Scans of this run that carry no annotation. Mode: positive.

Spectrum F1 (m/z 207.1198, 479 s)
#mz, rel_int
83.059, 168
124.091, 62
148.087, 545
165.115, 881
166.101, 115
207.123, 1000

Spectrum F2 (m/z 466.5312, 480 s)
#mz, rel_int
121.102, 28
270.323, 24
271.177, 21
332.226, 29
411.794, 36
431.369, 21
464.272, 31
464.338, 29
464.510, 45
466.535, 1000

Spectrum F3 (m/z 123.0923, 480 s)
#mz, rel_int
115.963, 101
116.955, 214
123.094, 1000

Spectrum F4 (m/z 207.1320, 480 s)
#mz, rel_int
83.059, 47
105.034, 43
124.085, 138
143.995, 47
148.088, 245
150.061, 32
165.113, 1000
166.093, 208

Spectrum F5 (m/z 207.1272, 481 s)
#mz, rel_int
83.059, 123
124.089, 123
125.072, 47
131.109, 47
148.087, 545
149.086, 55
165.113, 810
166.100, 99
166.117, 131
207.125, 1000

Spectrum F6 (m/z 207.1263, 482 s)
#mz, rel_int
124.087, 129
125.093, 38
146.906, 26
148.088, 126
164.115, 25
165.113, 623
166.057, 26
166.099, 163
174.025, 34
207.124, 1000

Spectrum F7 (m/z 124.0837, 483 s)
#mz, rel_int
113.088, 18
115.963, 37
116.975, 22
124.087, 1000

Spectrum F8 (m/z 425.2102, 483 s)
#mz, rel_int
86.099, 53
87.045, 61
233.172, 44
253.314, 75
281.139, 44
367.185, 63
404.242, 42
421.749, 48
423.341, 78
425.212, 1000

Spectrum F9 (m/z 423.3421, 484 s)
#mz, rel_int
113.095, 269
159.947, 246
180.998, 276
295.094, 351
337.101, 328
377.713, 299
392.244, 246
421.227, 1000
421.433, 254
423.341, 620

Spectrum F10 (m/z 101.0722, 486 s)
#mz, rel_int
97.009, 40
101.070, 1000

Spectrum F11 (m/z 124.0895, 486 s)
#mz, rel_int
84.044, 26
84.064, 41
96.079, 34
107.062, 26
115.965, 32
116.971, 58
124.087, 1000

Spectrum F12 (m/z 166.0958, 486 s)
#mz, rel_int
108.082, 65
124.087, 822
125.093, 61
137.105, 83
166.098, 1000

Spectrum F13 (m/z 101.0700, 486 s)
#mz, rel_int
98.507, 51
101.069, 1000

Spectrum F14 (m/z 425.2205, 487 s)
#mz, rel_int
140.068, 30
201.037, 31
359.210, 83
365.196, 130
366.202, 32
369.151, 63
377.225, 36
395.232, 64
399.430, 37
425.217, 1000

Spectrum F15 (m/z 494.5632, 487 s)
#mz, rel_int
83.083, 20
121.015, 21
171.138, 21
242.283, 41
437.268, 21
448.726, 19
450.973, 28
463.086, 29
489.205, 27
494.568, 1000

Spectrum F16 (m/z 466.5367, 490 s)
#mz, rel_int
85.104, 18
187.063, 23
274.981, 17
276.819, 23
302.078, 25
379.220, 20
400.240, 21
426.258, 20
464.248, 41
466.533, 1000

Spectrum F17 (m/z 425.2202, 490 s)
#mz, rel_int
184.134, 48
191.005, 40
223.122, 44
311.125, 46
315.237, 36
324.227, 45
361.205, 45
385.240, 43
397.222, 49
425.216, 1000

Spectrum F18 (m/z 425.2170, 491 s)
#mz, rel_int
140.988, 32
281.132, 40
359.208, 42
365.144, 42
365.193, 58
380.314, 27
397.234, 30
407.360, 30
409.322, 34
425.215, 1000

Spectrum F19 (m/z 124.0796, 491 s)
#mz, rel_int
84.043, 1000
96.075, 808
115.962, 693

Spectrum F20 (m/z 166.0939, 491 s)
#mz, rel_int
83.060, 117
84.043, 100
124.087, 577
125.089, 127
148.088, 93
149.082, 70
166.097, 1000

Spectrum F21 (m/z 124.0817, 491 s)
#mz, rel_int
83.064, 943
84.043, 571
101.947, 657
115.968, 1000

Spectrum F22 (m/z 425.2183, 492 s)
#mz, rel_int
95.084, 36
130.057, 33
171.066, 39
187.038, 40
281.135, 34
295.047, 34
327.324, 38
359.213, 46
365.192, 72
425.215, 1000

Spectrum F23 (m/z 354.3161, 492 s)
#mz, rel_int
75.025, 157
79.020, 119
95.011, 131
117.072, 136
147.086, 179
313.303, 275
331.305, 1000
332.305, 278
333.298, 141
333.330, 99

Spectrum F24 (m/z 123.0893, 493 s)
#mz, rel_int
83.059, 81
119.280, 60
123.092, 1000

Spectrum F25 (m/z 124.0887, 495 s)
#mz, rel_int
84.046, 20
84.953, 20
95.047, 23
101.944, 24
116.968, 29
124.087, 1000

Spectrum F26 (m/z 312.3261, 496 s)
#mz, rel_int
95.051, 98
109.104, 57
111.115, 62
149.057, 127
173.123, 51
270.236, 60
270.825, 68
276.272, 92
310.207, 65
312.328, 1000

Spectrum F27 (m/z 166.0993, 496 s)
#mz, rel_int
89.934, 56
124.085, 670
125.086, 52
148.082, 56
166.096, 1000

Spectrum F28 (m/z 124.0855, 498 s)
#mz, rel_int
83.060, 39
84.079, 34
116.979, 47
124.088, 1000

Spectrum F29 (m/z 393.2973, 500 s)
#mz, rel_int
89.060, 20
113.130, 68
121.030, 22
127.074, 20
149.024, 914
150.028, 62
151.023, 22
167.036, 166
337.109, 26
393.298, 1000

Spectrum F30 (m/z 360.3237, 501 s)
#mz, rel_int
105.030, 81
149.024, 81
163.074, 453
163.965, 64
175.923, 69
204.945, 64
237.115, 81
340.371, 61
358.130, 64
360.327, 1000

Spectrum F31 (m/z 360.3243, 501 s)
#mz, rel_int
105.034, 182
116.971, 82
129.016, 91
155.820, 74
163.076, 1000
234.140, 102
279.164, 74
336.112, 116
358.369, 88
360.327, 784

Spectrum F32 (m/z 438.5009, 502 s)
#mz, rel_int
90.972, 40
149.026, 69
182.002, 52
310.313, 102
337.105, 48
362.200, 52
423.356, 63
434.861, 56
436.194, 50
438.503, 1000

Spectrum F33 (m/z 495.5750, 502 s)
#mz, rel_int
101.068, 64
154.871, 63
215.899, 52
270.318, 147
365.233, 52
454.966, 59
493.546, 142
493.659, 61
494.010, 63
495.571, 1000

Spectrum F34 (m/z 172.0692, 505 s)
#mz, rel_int
113.035, 56
130.061, 1000
131.064, 64
172.072, 678

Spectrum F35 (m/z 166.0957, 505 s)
#mz, rel_int
83.047, 87
84.043, 65
117.981, 57
124.089, 1000
125.072, 72
166.097, 809

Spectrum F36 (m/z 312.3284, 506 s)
#mz, rel_int
105.034, 121
130.999, 52
142.951, 78
149.058, 320
195.094, 70
199.987, 129
270.290, 111
282.863, 49
296.235, 57
312.327, 1000

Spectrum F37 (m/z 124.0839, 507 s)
#mz, rel_int
83.061, 26
84.042, 21
84.055, 33
116.968, 50
124.086, 1000

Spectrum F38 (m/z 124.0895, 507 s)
#mz, rel_int
79.102, 31
83.059, 48
107.058, 19
115.967, 52
116.968, 69
124.087, 1000

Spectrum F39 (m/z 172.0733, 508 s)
#mz, rel_int
130.060, 1000
131.010, 47
131.075, 48
132.054, 28
172.072, 394

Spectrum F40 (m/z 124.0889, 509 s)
#mz, rel_int
115.965, 39
116.972, 21
124.087, 1000

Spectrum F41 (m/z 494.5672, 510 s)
#mz, rel_int
113.066, 24
145.085, 13
154.124, 16
175.106, 16
210.170, 14
242.283, 17
265.216, 17
379.166, 13
492.539, 21
494.568, 1000

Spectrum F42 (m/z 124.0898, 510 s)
#mz, rel_int
82.060, 47
84.048, 61
124.086, 1000

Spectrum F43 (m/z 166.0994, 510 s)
#mz, rel_int
83.059, 87
84.047, 44
123.079, 44
124.088, 786
125.085, 99
166.097, 1000

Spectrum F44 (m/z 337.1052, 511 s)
#mz, rel_int
83.086, 9
86.061, 6
111.117, 6
121.102, 7
128.107, 5
177.165, 6
303.308, 13
321.317, 11
335.223, 7
337.105, 1000

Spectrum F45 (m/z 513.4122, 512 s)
#mz, rel_int
108.088, 44
175.142, 79
287.192, 49
472.486, 48
494.418, 41
510.551, 160
511.397, 45
511.437, 52
511.562, 67
513.411, 1000

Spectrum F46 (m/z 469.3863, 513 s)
#mz, rel_int
113.151, 22
369.765, 20
425.360, 23
466.378, 29
466.536, 1000
467.314, 39
467.537, 678
469.387, 533

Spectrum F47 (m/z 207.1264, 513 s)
#mz, rel_int
83.060, 135
84.042, 31
124.087, 101
125.072, 37
125.091, 30
148.088, 327
165.114, 606
166.065, 36
166.099, 248
207.123, 1000

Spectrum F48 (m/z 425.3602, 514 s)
#mz, rel_int
207.071, 61
209.120, 59
217.196, 59
220.214, 61
242.154, 82
324.012, 57
327.148, 63
365.196, 120
407.369, 98
425.360, 1000

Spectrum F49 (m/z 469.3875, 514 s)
#mz, rel_int
227.199, 25
270.212, 24
270.242, 94
271.246, 24
466.468, 47
466.534, 1000
467.301, 31
467.540, 565
469.386, 225

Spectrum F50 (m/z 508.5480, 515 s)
#mz, rel_int
175.132, 26
176.132, 20
241.156, 35
254.250, 31
256.267, 107
284.291, 49
491.425, 24
493.455, 24
506.341, 21
508.545, 1000

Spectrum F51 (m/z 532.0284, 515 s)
#mz, rel_int
81.034, 307
197.081, 267
232.115, 307
233.155, 317
259.079, 297
313.210, 366
529.390, 317
530.292, 594
530.466, 356
532.032, 1000

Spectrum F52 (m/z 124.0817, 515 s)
#mz, rel_int
83.054, 535
115.965, 512
116.970, 1000

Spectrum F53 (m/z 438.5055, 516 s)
#mz, rel_int
83.087, 33
184.886, 34
197.065, 34
276.023, 47
279.123, 34
286.843, 42
295.053, 43
384.224, 33
419.359, 37
438.505, 1000

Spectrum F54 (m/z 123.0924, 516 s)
#mz, rel_int
82.067, 39
83.060, 121
116.965, 46
123.092, 1000

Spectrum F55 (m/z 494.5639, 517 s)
#mz, rel_int
101.072, 16
133.088, 15
168.054, 16
242.286, 24
322.337, 14
439.293, 15
441.211, 16
454.338, 27
492.556, 36
494.567, 1000

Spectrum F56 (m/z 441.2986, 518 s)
#mz, rel_int
133.085, 46
242.286, 47
393.781, 58
437.104, 49
438.461, 115
438.500, 1000
438.918, 62
439.228, 60
439.508, 505
441.304, 573

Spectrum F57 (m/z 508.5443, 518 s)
#mz, rel_int
81.063, 28
87.041, 36
117.093, 39
175.135, 43
256.265, 115
284.299, 83
505.340, 30
506.343, 27
506.722, 23
508.545, 1000

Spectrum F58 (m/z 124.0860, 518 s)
#mz, rel_int
83.060, 36
124.086, 1000

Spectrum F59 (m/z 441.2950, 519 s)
#mz, rel_int
76.036, 50
87.047, 56
115.870, 57
147.081, 40
184.896, 40
247.047, 39
438.504, 1000
439.425, 41
439.510, 302
441.291, 201

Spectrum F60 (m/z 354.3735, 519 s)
#mz, rel_int
81.071, 91
97.101, 74
184.082, 99
227.283, 85
230.138, 110
236.211, 79
237.228, 91
284.290, 85
312.261, 79
354.373, 1000

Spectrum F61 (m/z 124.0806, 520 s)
#mz, rel_int
83.057, 364
105.034, 500
116.968, 1000

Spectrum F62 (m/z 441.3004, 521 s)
#mz, rel_int
87.043, 64
95.083, 61
181.852, 64
225.225, 61
242.288, 64
438.453, 134
438.506, 1000
439.267, 94
439.509, 730
441.301, 798

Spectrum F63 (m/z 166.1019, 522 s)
#mz, rel_int
124.087, 1000
125.086, 100
148.088, 78
149.090, 62

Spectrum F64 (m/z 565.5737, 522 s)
#mz, rel_int
281.293, 182
282.282, 751
283.283, 229
299.302, 168
309.331, 205
310.308, 748
311.318, 165
327.339, 226
563.419, 222
565.567, 1000

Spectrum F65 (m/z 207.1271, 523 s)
#mz, rel_int
84.045, 30
124.088, 93
125.072, 25
148.088, 211
149.909, 28
150.075, 21
165.115, 611
166.097, 164
172.849, 28
207.124, 1000

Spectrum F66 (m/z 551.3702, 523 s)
#mz, rel_int
101.068, 260
115.073, 266
117.090, 299
273.204, 266
281.301, 429
282.277, 452
298.348, 689
528.001, 339
548.606, 266
551.377, 1000

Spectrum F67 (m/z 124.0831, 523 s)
#mz, rel_int
82.065, 17
116.972, 19
124.087, 1000

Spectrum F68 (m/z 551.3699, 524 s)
#mz, rel_int
99.082, 224
238.969, 112
282.281, 329
295.277, 209
298.348, 407
337.105, 129
371.102, 138
400.380, 109
535.526, 189
551.374, 1000

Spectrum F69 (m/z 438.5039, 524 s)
#mz, rel_int
111.041, 24
111.116, 29
183.978, 20
213.023, 34
323.147, 24
337.104, 26
349.251, 24
375.303, 30
417.235, 24
438.503, 1000

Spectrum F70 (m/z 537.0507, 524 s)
#mz, rel_int
81.029, 68
99.115, 66
117.090, 88
281.300, 79
282.280, 1000
283.282, 165
299.279, 61
299.314, 106
481.271, 66
535.335, 99

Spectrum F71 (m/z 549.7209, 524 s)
#mz, rel_int
81.030, 619
99.080, 476
117.094, 786
158.131, 393
159.119, 417
247.829, 405
281.294, 524
283.281, 393
298.351, 1000
547.413, 595

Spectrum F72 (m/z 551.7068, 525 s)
#mz, rel_int
97.064, 181
117.092, 204
281.291, 199
282.285, 231
285.309, 235
298.354, 321
337.090, 204
372.121, 181
549.354, 204
551.703, 1000

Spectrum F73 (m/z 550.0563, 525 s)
#mz, rel_int
81.033, 417
117.090, 377
257.082, 245
273.203, 238
282.283, 576
296.261, 232
298.350, 1000
299.357, 377
337.103, 238
528.995, 285

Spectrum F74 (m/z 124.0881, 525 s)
#mz, rel_int
83.057, 41
107.060, 31
115.964, 29
124.086, 1000

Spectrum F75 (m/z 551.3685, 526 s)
#mz, rel_int
81.031, 53
175.131, 64
177.113, 95
186.129, 53
244.163, 66
282.281, 57
298.349, 102
337.110, 91
549.393, 53
551.372, 1000

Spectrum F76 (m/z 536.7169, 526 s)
#mz, rel_int
95.087, 104
99.083, 95
175.135, 136
282.279, 1000
283.282, 290
291.215, 94
299.308, 236
310.311, 95
503.368, 86
533.333, 89

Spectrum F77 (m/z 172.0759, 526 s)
#mz, rel_int
83.019, 45
113.036, 144
115.010, 28
130.061, 1000
131.058, 65
170.152, 28
172.073, 379

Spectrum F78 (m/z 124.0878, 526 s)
#mz, rel_int
83.060, 19
84.043, 34
107.058, 17
109.918, 26
113.962, 15
116.972, 23
124.087, 1000

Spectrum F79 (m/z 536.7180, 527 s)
#mz, rel_int
117.086, 76
131.117, 61
186.127, 83
281.300, 99
282.279, 1000
283.245, 60
283.294, 71
284.279, 66
299.300, 132
534.368, 79

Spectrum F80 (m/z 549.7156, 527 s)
#mz, rel_int
175.136, 194
186.123, 398
282.275, 235
296.254, 265
298.346, 1000
337.103, 311
487.324, 265
537.001, 199
546.368, 332
547.365, 209

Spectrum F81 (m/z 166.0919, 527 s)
#mz, rel_int
83.058, 40
84.044, 54
107.047, 62
122.089, 54
124.087, 1000
148.083, 156

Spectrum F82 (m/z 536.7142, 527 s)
#mz, rel_int
81.030, 134
99.083, 65
117.092, 107
175.134, 72
233.174, 85
281.292, 82
282.280, 1000
283.282, 276
299.306, 183
533.369, 61

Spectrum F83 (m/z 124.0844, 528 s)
#mz, rel_int
82.066, 24
83.062, 34
115.902, 22
116.954, 18
124.087, 1000

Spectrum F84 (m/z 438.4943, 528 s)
#mz, rel_int
81.066, 714
172.112, 643
174.107, 690
228.973, 643
253.266, 785
318.988, 785
416.797, 1000
421.365, 643
436.122, 643
436.288, 738

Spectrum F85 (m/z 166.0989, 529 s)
#mz, rel_int
83.057, 32
84.043, 200
124.087, 1000
125.064, 37
125.088, 32
149.079, 26
149.092, 29
166.098, 803

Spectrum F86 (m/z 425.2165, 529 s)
#mz, rel_int
101.069, 44
134.980, 42
200.011, 51
276.281, 43
281.136, 47
341.083, 39
347.259, 41
365.190, 125
407.349, 43
425.217, 1000

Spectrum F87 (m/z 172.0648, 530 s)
#mz, rel_int
130.026, 38
130.061, 1000
130.133, 41

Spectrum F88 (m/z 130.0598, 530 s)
#mz, rel_int
84.042, 263
86.094, 195
112.078, 280
130.060, 1000

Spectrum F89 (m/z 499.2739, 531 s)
#mz, rel_int
87.042, 53
107.970, 55
284.813, 41
302.075, 42
496.330, 63
496.501, 72
496.566, 70
497.389, 117
497.582, 73
499.276, 1000

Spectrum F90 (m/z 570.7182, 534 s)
#mz, rel_int
87.041, 102
89.062, 116
117.090, 158
282.279, 166
283.297, 114
400.772, 122
539.630, 108
567.364, 144
568.564, 127
570.723, 1000

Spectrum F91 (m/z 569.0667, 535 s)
#mz, rel_int
186.125, 500
228.815, 323
282.281, 755
283.285, 1000
300.308, 451
310.313, 882
311.317, 485
312.317, 284
565.562, 412
566.559, 466

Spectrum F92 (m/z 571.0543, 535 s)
#mz, rel_int
81.034, 83
89.059, 49
117.093, 71
186.128, 257
233.178, 64
243.174, 58
273.194, 53
568.571, 90
569.445, 57
571.057, 1000

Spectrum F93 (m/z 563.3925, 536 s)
#mz, rel_int
117.090, 210
175.131, 223
233.175, 159
281.294, 193
282.279, 675
310.311, 1000
327.340, 191
560.372, 320
560.533, 232
561.320, 609

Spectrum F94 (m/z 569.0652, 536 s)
#mz, rel_int
186.127, 327
267.179, 368
282.277, 1000
299.309, 538
309.328, 610
310.314, 986
311.314, 247
327.328, 251
565.569, 466
566.576, 516

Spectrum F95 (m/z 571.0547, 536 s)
#mz, rel_int
81.030, 146
87.047, 82
117.090, 297
175.135, 109
233.169, 93
247.834, 86
273.189, 123
305.867, 58
566.907, 63
571.058, 1000

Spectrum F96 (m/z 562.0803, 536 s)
#mz, rel_int
215.148, 247
282.279, 731
299.305, 218
309.324, 218
310.310, 1000
311.311, 502
559.378, 881
559.516, 555
560.386, 266
560.526, 455

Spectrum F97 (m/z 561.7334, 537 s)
#mz, rel_int
117.093, 167
186.121, 147
281.280, 125
282.280, 1000
283.285, 191
310.310, 659
327.336, 123
351.222, 158
559.371, 526
559.519, 609

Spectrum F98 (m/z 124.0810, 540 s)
#mz, rel_int
79.056, 435
84.047, 500
107.054, 870
115.965, 1000

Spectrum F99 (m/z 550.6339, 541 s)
#mz, rel_int
118.096, 49
155.043, 35
175.134, 61
282.283, 70
296.255, 48
298.348, 74
299.350, 33
337.105, 38
548.464, 37
550.631, 1000

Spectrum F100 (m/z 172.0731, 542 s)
#mz, rel_int
113.030, 30
130.061, 1000
131.050, 25
154.157, 30
172.073, 393

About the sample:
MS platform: maXis
Sample: run type: blank
Project: Danone fermentation study
Keywords: fecal, fermentation, fermented foods
Repository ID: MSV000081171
